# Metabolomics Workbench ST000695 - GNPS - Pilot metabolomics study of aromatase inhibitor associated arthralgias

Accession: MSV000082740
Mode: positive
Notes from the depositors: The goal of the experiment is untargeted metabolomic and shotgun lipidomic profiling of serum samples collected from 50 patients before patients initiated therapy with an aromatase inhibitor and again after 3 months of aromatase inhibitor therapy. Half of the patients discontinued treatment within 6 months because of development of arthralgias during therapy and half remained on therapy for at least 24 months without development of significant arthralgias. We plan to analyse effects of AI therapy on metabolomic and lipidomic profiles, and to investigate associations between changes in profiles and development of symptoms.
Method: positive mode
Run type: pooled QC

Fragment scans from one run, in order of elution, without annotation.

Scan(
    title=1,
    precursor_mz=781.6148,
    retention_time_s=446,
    ms2={184.0723: 6, 387.2930: 1, 388.2941: 2, 389.2961: 1, 390.2903: 1, 393.2973: 1, 394.3035: 1, 492.3443: 1, 598.5523: 10, 639.5638: 1, 640.5705: 10, 722.5422: 13, 762.5943: 2, 781.6066: 100}
)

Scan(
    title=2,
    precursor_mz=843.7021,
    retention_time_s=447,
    ms2={184.0728: 18, 785.6488: 100, 843.6999: 13}
)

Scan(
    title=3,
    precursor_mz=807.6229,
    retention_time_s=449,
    ms2={184.0729: 6, 624.5630: 12, 748.5547: 21, 762.5986: 1, 785.6456: 1, 786.5952: 1, 807.6265: 100}
)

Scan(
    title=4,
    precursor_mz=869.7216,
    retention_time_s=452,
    ms2={184.0736: 16, 811.5950: 8, 811.6634: 100, 869.7143: 16}
)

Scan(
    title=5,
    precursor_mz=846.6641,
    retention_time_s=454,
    ms2={184.0730: 11, 788.6117: 100, 846.6566: 23}
)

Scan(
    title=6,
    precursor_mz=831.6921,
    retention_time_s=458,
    ms2={184.0728: 27, 773.6438: 41, 831.6894: 100}
)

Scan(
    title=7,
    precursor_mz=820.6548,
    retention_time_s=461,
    ms2={184.0735: 24, 761.5425: 9, 762.5947: 100}
)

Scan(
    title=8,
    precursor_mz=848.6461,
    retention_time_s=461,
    ms2={184.0730: 13, 789.6053: 2, 790.6179: 12, 848.6482: 100}
)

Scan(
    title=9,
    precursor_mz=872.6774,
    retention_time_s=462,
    ms2={184.0734: 11, 814.6269: 100}
)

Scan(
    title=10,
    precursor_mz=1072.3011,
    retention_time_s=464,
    ms2={221.0860: 1, 266.9981: 1, 281.0493: 3, 341.0147: 3, 355.0673: 15, 371.0989: 14, 415.0305: 1, 429.0857: 10, 445.1173: 10, 503.1062: 4, 519.1380: 2, 577.1295: 1, 1037.2665: 11, 1072.3030: 100}
)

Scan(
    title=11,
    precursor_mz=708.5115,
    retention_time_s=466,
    ms2={439.2052: 4, 495.2634: 12, 551.3289: 19, 607.3856: 31, 651.2090: 3, 663.4491: 62, 667.2333: 21, 708.5067: 100}
)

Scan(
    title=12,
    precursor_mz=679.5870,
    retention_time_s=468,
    ms2={59.0629: 19, 60.0639: 3, 562.5487: 3, 679.5863: 100}
)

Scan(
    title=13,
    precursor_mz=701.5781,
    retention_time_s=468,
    ms2={59.0649: 14, 184.0698: 12, 701.5762: 100}
)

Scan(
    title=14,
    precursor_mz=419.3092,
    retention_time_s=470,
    ms2={85.1067: 8, 127.1467: 2, 149.0222: 27, 275.1622: 18, 293.1756: 4, 298.9734: 7, 410.3052: 48, 419.3123: 100}
)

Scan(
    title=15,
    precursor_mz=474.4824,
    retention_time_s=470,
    ms2={89.0644: 8, 107.0719: 38, 165.1027: 5, 237.0733: 18, 275.2509: 23, 289.2690: 34, 353.2477: 39, 353.2623: 11, 414.3154: 57, 439.3208: 41, 439.3348: 8, 457.4630: 9, 457.4820: 11, 474.4859: 100}
)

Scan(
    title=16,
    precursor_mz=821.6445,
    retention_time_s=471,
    ms2={184.0732: 3, 638.5821: 11, 762.5706: 22, 763.5994: 15, 821.6420: 100}
)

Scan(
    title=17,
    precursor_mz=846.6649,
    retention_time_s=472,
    ms2={184.0733: 14, 787.6632: 5, 788.6593: 100}
)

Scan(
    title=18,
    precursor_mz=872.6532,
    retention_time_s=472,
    ms2={184.0734: 14, 813.6782: 5, 814.6803: 100, 872.6415: 6}
)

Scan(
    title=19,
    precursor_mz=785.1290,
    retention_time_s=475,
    ms2={184.0723: 26, 252.2682: 4, 264.2673: 40, 282.2791: 6, 586.5928: 10, 604.6013: 51, 622.6168: 8, 766.6508: 100, 767.6603: 4}
)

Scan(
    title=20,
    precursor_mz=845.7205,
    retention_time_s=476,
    ms2={184.0731: 16, 787.6620: 100, 845.7148: 15}
)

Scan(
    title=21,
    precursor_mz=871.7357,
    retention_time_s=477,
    ms2={184.0731: 13, 813.6776: 100, 871.7278: 13}
)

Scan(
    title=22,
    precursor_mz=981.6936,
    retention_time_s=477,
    ms2={184.0730: 12, 787.6622: 100, 981.6892: 22}
)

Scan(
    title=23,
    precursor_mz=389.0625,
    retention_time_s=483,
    ms2={116.9689: 26, 134.9798: 4, 195.0357: 100, 371.0533: 19, 389.0673: 9}
)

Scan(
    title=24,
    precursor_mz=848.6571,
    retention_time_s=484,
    ms2={184.0729: 14, 789.5690: 1, 790.6302: 23, 848.6472: 100}
)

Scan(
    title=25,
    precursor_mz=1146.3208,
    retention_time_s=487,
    ms2={221.0829: 1, 281.0497: 3, 297.0801: 1, 341.0180: 2, 355.0701: 11, 371.0996: 12, 429.0863: 10, 445.1170: 8, 503.1018: 4, 519.1370: 2, 835.6608: 3, 1095.2256: 1, 1111.2749: 10, 1146.3152: 100}
)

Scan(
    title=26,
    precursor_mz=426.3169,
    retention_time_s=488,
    ms2={101.0610: 5, 118.9206: 3, 162.9476: 3, 195.0354: 2, 217.1381: 4, 222.0193: 4, 262.2480: 2, 262.2563: 6, 264.2706: 5, 372.8834: 2, 391.1946: 3, 409.2774: 25, 417.3140: 12, 426.3188: 100}
)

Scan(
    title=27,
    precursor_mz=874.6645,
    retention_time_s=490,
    ms2={184.0735: 11, 815.5739: 2, 815.6979: 1, 816.6436: 27, 874.6609: 100}
)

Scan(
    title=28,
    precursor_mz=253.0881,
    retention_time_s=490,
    ms2={59.0639: 39, 116.9689: 61, 134.9803: 5, 195.0361: 100, 253.0912: 9}
)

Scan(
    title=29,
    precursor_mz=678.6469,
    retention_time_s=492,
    ms2={59.0637: 10, 262.2541: 1, 263.2385: 1, 381.2928: 1, 381.3190: 1, 383.3169: 1, 407.3123: 1, 545.4467: 1, 601.4855: 2, 602.5807: 6, 620.5905: 1, 660.6049: 2, 676.4397: 2, 678.6442: 100}
)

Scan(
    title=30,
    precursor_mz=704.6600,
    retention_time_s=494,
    ms2={59.0630: 9, 184.0743: 8, 262.2516: 2, 610.5848: 1, 628.6140: 4, 704.6641: 100}
)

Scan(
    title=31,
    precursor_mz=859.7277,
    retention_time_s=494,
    ms2={184.0727: 13, 801.6783: 100, 859.7366: 11}
)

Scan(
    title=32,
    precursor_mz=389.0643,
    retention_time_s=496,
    ms2={116.9678: 24, 134.9777: 4, 195.0354: 100, 371.0527: 19, 389.0630: 6}
)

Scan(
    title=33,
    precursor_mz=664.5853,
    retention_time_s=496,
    ms2={264.2666: 15, 337.2704: 11, 339.2889: 17, 365.3028: 13, 367.3187: 14, 616.5920: 12, 627.5284: 4, 628.5954: 18, 629.5472: 100, 646.6055: 59, 647.5520: 19, 664.5861: 74}
)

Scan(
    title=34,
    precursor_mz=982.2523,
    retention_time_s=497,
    ms2={266.9978: 2, 281.0519: 4, 297.0828: 2, 341.0178: 5, 355.0664: 16, 371.0985: 22, 429.0866: 8, 445.1180: 10, 503.1064: 1, 519.1413: 2, 787.6226: 2, 787.6654: 5, 788.6077: 7, 982.2502: 100}
)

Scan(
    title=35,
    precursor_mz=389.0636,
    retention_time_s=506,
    ms2={116.9682: 22, 134.9777: 3, 195.0357: 100, 371.0532: 19, 389.0629: 7}
)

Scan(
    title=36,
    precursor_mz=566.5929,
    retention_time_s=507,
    ms2={59.0625: 22, 71.0882: 2, 195.0273: 3, 195.0431: 2, 196.0397: 3, 299.3088: 2, 371.0504: 5, 372.0595: 10, 372.2526: 3, 531.5380: 3, 548.5706: 4, 549.5225: 11, 549.5574: 7, 566.5945: 100}
)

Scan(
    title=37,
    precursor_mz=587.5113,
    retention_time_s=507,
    ms2={59.0629: 34, 195.0372: 5, 203.1255: 2, 374.9818: 6, 535.3257: 8, 552.5199: 11, 587.5116: 100}
)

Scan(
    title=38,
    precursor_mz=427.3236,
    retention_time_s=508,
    ms2={86.0984: 2, 102.0618: 2, 118.9221: 2, 162.9456: 11, 180.9611: 6, 232.9996: 6, 264.2649: 16, 264.2795: 2, 324.3241: 6, 410.2823: 4, 418.3040: 1, 418.3248: 22, 427.3284: 100}
)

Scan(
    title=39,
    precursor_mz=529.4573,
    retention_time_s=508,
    ms2={147.0415: 21, 165.0565: 29, 203.1086: 12, 221.1152: 18, 221.1270: 2, 259.1667: 33, 277.1770: 13, 473.3977: 12, 512.3820: 7, 512.4698: 2, 529.4581: 100}
)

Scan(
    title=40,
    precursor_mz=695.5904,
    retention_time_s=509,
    ms2={59.0637: 18, 264.2668: 18, 580.5109: 17, 580.5432: 3, 632.6263: 13, 650.6107: 7, 650.6413: 12, 654.3134: 9, 695.5858: 100}
)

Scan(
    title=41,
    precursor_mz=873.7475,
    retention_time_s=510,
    ms2={184.0730: 17, 815.6964: 100, 873.7495: 14}
)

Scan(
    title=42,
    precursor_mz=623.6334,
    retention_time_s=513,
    ms2={236.2367: 8, 237.2402: 5, 264.2684: 15, 265.2706: 13, 587.5919: 9, 605.6035: 100}
)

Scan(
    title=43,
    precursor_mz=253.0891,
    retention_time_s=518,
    ms2={59.0635: 44, 116.9682: 62, 134.9787: 5, 195.0360: 100, 253.0884: 14}
)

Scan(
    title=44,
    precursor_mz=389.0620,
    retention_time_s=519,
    ms2={116.9684: 24, 134.9786: 4, 195.0359: 100, 371.0548: 19, 389.0653: 7}
)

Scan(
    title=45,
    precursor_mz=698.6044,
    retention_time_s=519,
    ms2={247.2362: 4, 257.2235: 4, 262.2521: 6, 277.2145: 5, 295.2220: 14, 369.1130: 3, 369.3500: 100, 663.5656: 11, 663.6066: 7, 680.6313: 9, 698.6065: 75}
)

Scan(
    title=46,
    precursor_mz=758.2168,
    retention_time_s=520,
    ms2={147.0643: 1, 184.0725: 5, 207.0330: 1, 221.0834: 4, 281.0499: 12, 295.0960: 1, 299.0588: 2, 326.9637: 2, 341.0161: 7, 355.0669: 6, 415.0350: 5, 429.0863: 8, 503.1058: 14, 758.2135: 100}
)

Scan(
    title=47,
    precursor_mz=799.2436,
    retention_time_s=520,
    ms2={59.0634: 9, 184.0722: 4, 184.0806: 2, 217.0185: 10, 411.0440: 31, 587.0392: 3, 587.0564: 2, 605.0668: 11, 605.1026: 1, 799.2440: 100}
)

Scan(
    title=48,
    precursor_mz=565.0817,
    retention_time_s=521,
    ms2={195.0365: 20, 310.9965: 4, 329.0050: 10, 371.0525: 100, 565.0775: 8}
)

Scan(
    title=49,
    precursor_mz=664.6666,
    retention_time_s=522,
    ms2={59.0626: 12, 266.2906: 2, 278.2812: 4, 279.2882: 8, 496.2557: 3, 606.6084: 2, 608.3965: 3, 628.6295: 5, 629.5312: 3, 644.6326: 3, 646.6328: 49, 647.5417: 7, 647.6620: 2, 664.6683: 100}
)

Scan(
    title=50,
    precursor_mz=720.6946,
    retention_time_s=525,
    ms2={59.0626: 9, 184.0738: 4, 335.2207: 1, 369.3517: 5, 381.3119: 1, 579.5325: 16, 630.6086: 1, 644.6251: 3, 662.6216: 1, 667.4550: 1, 703.4625: 2, 703.5718: 1, 718.3759: 1, 720.6920: 100}
)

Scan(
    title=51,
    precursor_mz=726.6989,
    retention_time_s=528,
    ms2={59.0609: 7, 369.3397: 6, 369.3485: 8, 369.3575: 9, 370.3488: 7, 371.3646: 8, 495.4377: 10, 543.5012: 9, 667.4637: 8, 668.6060: 6, 685.4487: 8, 691.5396: 6, 709.3785: 11, 726.6911: 100}
)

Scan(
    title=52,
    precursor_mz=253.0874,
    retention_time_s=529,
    ms2={59.0632: 37, 88.9368: 3, 116.9682: 63, 134.9784: 6, 195.0356: 100, 253.0886: 12}
)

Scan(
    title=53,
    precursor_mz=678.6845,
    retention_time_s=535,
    ms2={59.0633: 10, 264.2644: 1, 292.2984: 2, 293.3065: 7, 311.3130: 2, 369.3544: 5, 602.6157: 1, 642.6251: 3, 643.5600: 5, 660.6250: 2, 660.6540: 33, 661.4505: 3, 661.6801: 4, 678.6818: 100}
)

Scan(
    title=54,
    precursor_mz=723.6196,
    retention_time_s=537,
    ms2={59.0634: 14, 327.0776: 2, 580.3671: 8, 632.6352: 7, 650.6486: 6, 706.4999: 71, 723.6165: 100}
)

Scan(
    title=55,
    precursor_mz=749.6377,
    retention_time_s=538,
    ms2={59.0629: 4, 264.2672: 21, 282.2780: 5, 614.6190: 7, 632.6277: 100, 650.6389: 33}
)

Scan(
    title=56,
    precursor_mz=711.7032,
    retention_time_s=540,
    ms2={59.0632: 8, 60.0649: 1, 264.2628: 3, 341.2066: 1, 342.2146: 2, 411.0484: 2, 578.5305: 1, 632.6277: 9, 635.6472: 3, 650.6401: 3, 653.6384: 1, 693.6420: 1, 693.6755: 1, 711.7042: 100}
)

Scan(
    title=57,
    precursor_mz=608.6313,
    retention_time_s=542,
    ms2={57.0726: 1, 268.2986: 21, 286.3092: 2, 340.3518: 6, 588.7603: 1, 590.6243: 24, 590.6555: 1, 591.5650: 5, 608.6289: 100}
)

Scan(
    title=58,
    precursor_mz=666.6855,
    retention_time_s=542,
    ms2={59.0628: 8, 265.2727: 8, 279.2860: 21, 280.2867: 8, 347.1674: 6, 347.1837: 5, 369.3494: 20, 385.2434: 7, 441.2936: 16, 591.4018: 5, 647.4526: 60, 648.6551: 100, 649.3092: 14, 649.5424: 5}
)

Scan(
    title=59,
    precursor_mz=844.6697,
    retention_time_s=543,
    ms2={116.9681: 2, 184.0737: 12, 195.0353: 47, 632.6346: 2, 786.5967: 23, 844.6806: 100}
)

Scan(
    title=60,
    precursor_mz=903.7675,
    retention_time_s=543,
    ms2={59.0642: 6, 184.0714: 7, 195.0294: 1, 195.0423: 1, 253.0904: 12, 254.0931: 2, 709.3732: 21, 709.5513: 10, 709.7015: 1, 844.6215: 3, 844.6585: 5, 868.7291: 3, 886.7534: 2, 903.7646: 100}
)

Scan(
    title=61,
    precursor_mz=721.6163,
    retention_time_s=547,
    ms2={59.0634: 10, 369.3541: 1, 370.3483: 1, 580.5331: 2, 622.6481: 4, 634.6469: 3, 658.6474: 1, 676.6561: 1, 686.6224: 4, 719.3510: 1, 721.6215: 100}
)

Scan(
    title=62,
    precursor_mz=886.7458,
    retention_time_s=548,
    ms2={549.4880: 4, 573.4854: 6, 575.4981: 2, 587.4634: 7, 589.4796: 39, 591.4969: 7, 599.4973: 18, 601.5184: 3, 613.4802: 4, 615.4914: 4, 617.5152: 1, 851.7057: 12, 869.7177: 10, 886.7414: 100}
)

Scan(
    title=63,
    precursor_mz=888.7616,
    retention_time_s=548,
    ms2={571.4670: 3, 573.4846: 6, 575.5023: 9, 597.4853: 15, 830.6937: 3, 835.7071: 4, 853.7229: 100, 888.7539: 54}
)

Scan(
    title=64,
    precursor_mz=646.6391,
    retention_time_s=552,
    ms2={135.1172: 1, 195.0388: 1, 250.2537: 2, 252.2693: 4, 264.2681: 23, 266.2757: 1, 278.2858: 8, 282.2790: 3, 292.3013: 1, 368.3333: 1, 616.6465: 4, 628.6385: 8, 629.5710: 1, 646.6453: 100}
)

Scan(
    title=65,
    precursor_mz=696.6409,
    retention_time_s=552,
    ms2={147.1211: 3, 297.2822: 3, 369.3513: 9, 370.3516: 5, 381.3078: 5, 381.3232: 7, 412.3700: 3, 423.3441: 2, 437.3559: 3, 440.4005: 4, 537.4783: 3, 678.6721: 11, 679.4260: 2, 696.6406: 100}
)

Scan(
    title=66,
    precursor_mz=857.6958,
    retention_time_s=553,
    ms2={184.0735: 100, 185.0762: 15, 195.0362: 25, 546.4511: 33, 547.4618: 15, 548.4694: 20, 574.4938: 16, 598.4864: 13, 600.4919: 10, 762.4949: 39, 774.5460: 27, 792.5439: 39, 799.6808: 10, 840.6779: 12}
)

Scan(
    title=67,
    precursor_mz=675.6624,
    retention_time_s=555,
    ms2={360.3514: 36, 640.6240: 100, 658.6351: 3, 675.6620: 10}
)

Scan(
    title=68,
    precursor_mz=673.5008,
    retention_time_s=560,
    ms2={358.3381: 29, 370.3539: 10, 371.3622: 4, 638.6067: 100, 639.6322: 4}
)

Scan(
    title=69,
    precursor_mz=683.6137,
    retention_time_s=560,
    ms2={367.3350: 15, 368.3386: 23, 369.3511: 64, 370.3552: 100, 648.5758: 36}
)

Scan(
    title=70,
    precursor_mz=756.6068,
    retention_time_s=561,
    ms2={100.1122: 2, 184.0749: 5, 337.2389: 15, 355.2522: 7, 360.3535: 1, 397.2963: 4, 415.3138: 1, 551.4988: 1, 696.5767: 27, 696.6066: 3, 714.5993: 2, 756.5986: 100}
)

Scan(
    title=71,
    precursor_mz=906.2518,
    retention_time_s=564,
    ms2={207.0351: 1, 221.0837: 3, 281.0503: 3, 295.0999: 1, 341.0184: 4, 355.0696: 11, 359.0269: 1, 369.1188: 1, 415.0362: 1, 429.0872: 17, 503.1071: 2, 577.1274: 1, 889.2252: 1, 906.2535: 100}
)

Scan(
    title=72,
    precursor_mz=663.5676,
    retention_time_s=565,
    ms2={135.1179: 3, 161.1321: 3, 175.1475: 4, 259.2342: 3, 277.2130: 12, 294.3129: 4, 295.2263: 27, 365.3172: 5, 369.3526: 83, 495.2612: 10, 551.3281: 13, 607.3832: 9, 645.6805: 6, 663.5634: 100}
)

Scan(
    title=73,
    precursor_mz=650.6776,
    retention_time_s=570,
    ms2={264.2712: 2, 268.3039: 4, 282.2809: 1, 282.3138: 12, 296.3366: 3, 300.3276: 2, 354.3665: 1, 368.3912: 8, 382.4041: 2, 632.6231: 4, 632.6592: 28, 633.6222: 3, 650.6744: 100}
)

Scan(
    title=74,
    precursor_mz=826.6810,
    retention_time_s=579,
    ms2={161.1339: 2, 481.4278: 2, 505.4176: 4, 507.4341: 4, 522.5181: 3, 527.4064: 11, 542.5037: 2, 546.5177: 3, 553.4211: 2, 573.4742: 2, 597.4966: 2, 603.5318: 21, 808.7280: 2, 826.6796: 100}
)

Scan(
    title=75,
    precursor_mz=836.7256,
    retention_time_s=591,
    ms2={184.0730: 3, 523.4689: 6, 549.4839: 30, 551.4987: 5, 563.4566: 2, 575.4993: 5, 577.5150: 73, 605.5491: 7, 819.6983: 3, 836.7185: 100}
)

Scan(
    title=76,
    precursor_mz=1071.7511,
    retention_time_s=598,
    ms2={116.9688: 3, 195.0347: 88, 1071.7472: 100}
)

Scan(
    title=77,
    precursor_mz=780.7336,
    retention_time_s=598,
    ms2={481.4207: 71, 493.4204: 14, 495.4374: 35, 507.4372: 87, 509.4507: 66, 521.4525: 100, 523.4700: 14, 535.4686: 80, 537.4827: 23, 549.4814: 31, 563.4984: 66, 577.5125: 19, 591.5287: 8, 763.6651: 6}
)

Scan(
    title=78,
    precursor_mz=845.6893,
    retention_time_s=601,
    ms2={545.4535: 17, 546.4568: 31, 547.4689: 76, 548.4713: 100, 549.4843: 27, 550.4877: 47, 571.4690: 17, 572.4727: 36, 573.4842: 41, 574.4874: 75, 599.4998: 39, 600.5032: 84, 602.5179: 15, 828.7098: 72}
)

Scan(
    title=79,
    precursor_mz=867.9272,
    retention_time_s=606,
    ms2={535.4628: 30, 551.4952: 36, 561.4764: 26, 563.7952: 18, 568.4918: 20, 573.4996: 47, 575.4936: 20, 578.5190: 47, 579.5201: 100, 580.5221: 45, 594.5143: 30, 607.5554: 22, 612.8875: 19, 850.7430: 41}
)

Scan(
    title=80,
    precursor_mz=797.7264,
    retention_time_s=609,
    ms2={496.4420: 6, 497.4455: 9, 498.4494: 6, 522.4606: 9, 523.4618: 17, 524.4662: 15, 525.4786: 7, 526.4830: 5, 550.4880: 5, 551.4929: 13, 552.4989: 10, 579.5272: 6, 580.5257: 7, 797.7299: 100}
)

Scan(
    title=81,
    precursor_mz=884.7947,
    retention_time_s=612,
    ms2={561.4824: 6, 563.5008: 6, 575.5028: 5, 585.4843: 30, 587.5012: 100, 589.5152: 52, 597.4837: 22, 599.5007: 62, 601.5164: 14, 603.5306: 6, 625.5144: 7, 849.7258: 7, 866.8264: 11, 867.7365: 55}
)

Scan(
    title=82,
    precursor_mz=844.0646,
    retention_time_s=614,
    ms2={184.0733: 37, 491.4761: 23, 523.4710: 58, 544.5225: 12, 544.5452: 100, 545.4548: 12, 549.4850: 31, 570.4676: 6, 571.4726: 38, 573.4943: 19, 577.5085: 67, 578.5230: 74, 631.9985: 33, 826.7695: 30}
)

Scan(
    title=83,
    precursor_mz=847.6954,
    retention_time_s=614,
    ms2={547.4705: 46, 548.4739: 70, 549.4855: 79, 550.4879: 100, 552.5059: 12, 573.4857: 67, 574.4885: 99, 575.5010: 62, 576.5034: 94, 578.5208: 10, 601.5172: 31, 602.5204: 68, 812.7172: 8, 830.7286: 37}
)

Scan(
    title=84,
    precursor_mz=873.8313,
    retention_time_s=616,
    ms2={263.2369: 9, 573.4849: 41, 574.4878: 58, 575.4984: 82, 576.5019: 100, 577.5158: 27, 578.5184: 40, 599.4990: 67, 600.5027: 90, 601.5169: 30, 602.5180: 50, 838.7325: 15, 856.7405: 91, 870.9632: 8}
)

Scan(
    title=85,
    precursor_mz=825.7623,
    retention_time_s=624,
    ms2={523.4686: 3, 524.4736: 8, 525.4732: 17, 526.4794: 10, 549.4848: 2, 550.4874: 14, 551.4925: 27, 552.4958: 25, 553.5062: 7, 554.5090: 5, 578.5173: 5, 579.5208: 10, 580.5231: 12, 825.7580: 100}
)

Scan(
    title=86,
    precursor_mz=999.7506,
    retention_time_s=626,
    ms2={116.9672: 4, 143.1162: 6, 195.0362: 100, 577.5113: 6, 601.5276: 4, 602.5297: 3, 651.5356: 5, 652.5357: 4, 654.5464: 7, 698.5309: 6, 879.7386: 9, 939.7560: 15, 982.6906: 20, 999.7554: 98}
)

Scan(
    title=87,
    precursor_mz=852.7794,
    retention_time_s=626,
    ms2={550.4850: 3, 551.4936: 8, 552.4952: 11, 553.5018: 11, 554.5075: 7, 555.5092: 4, 576.5051: 5, 577.5048: 14, 578.5099: 20, 579.5142: 15, 580.5257: 6, 581.5269: 3, 606.5435: 2, 852.7753: 100}
)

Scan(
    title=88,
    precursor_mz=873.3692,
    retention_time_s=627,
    ms2={313.2725: 12, 551.5020: 58, 552.5068: 14, 573.4863: 35, 574.4830: 10, 575.4995: 100, 576.5091: 19, 577.5176: 42, 599.5004: 91, 600.5012: 24, 601.5124: 30, 853.7208: 11, 855.7415: 27, 856.7545: 10}
)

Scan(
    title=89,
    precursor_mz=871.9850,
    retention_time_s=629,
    ms2={537.4819: 65, 549.4861: 11, 551.4897: 18, 551.5148: 36, 563.5077: 100, 572.5760: 64, 574.5797: 36, 575.5186: 15, 576.5059: 22, 577.5070: 50, 577.5310: 12, 598.4746: 14, 600.6093: 15, 854.7224: 24}
)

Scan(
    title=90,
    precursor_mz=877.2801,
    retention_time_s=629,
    ms2={575.5009: 21, 576.5045: 71, 577.5094: 100, 578.5194: 65, 579.5231: 68, 580.5254: 3, 601.5156: 16, 602.5200: 69, 603.5239: 91, 604.5311: 11, 605.5389: 10, 859.7632: 16}
)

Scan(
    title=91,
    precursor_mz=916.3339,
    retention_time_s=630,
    ms2={610.8691: 7, 611.8761: 70, 612.8831: 63, 613.8884: 25, 614.8900: 3, 916.3327: 100}
)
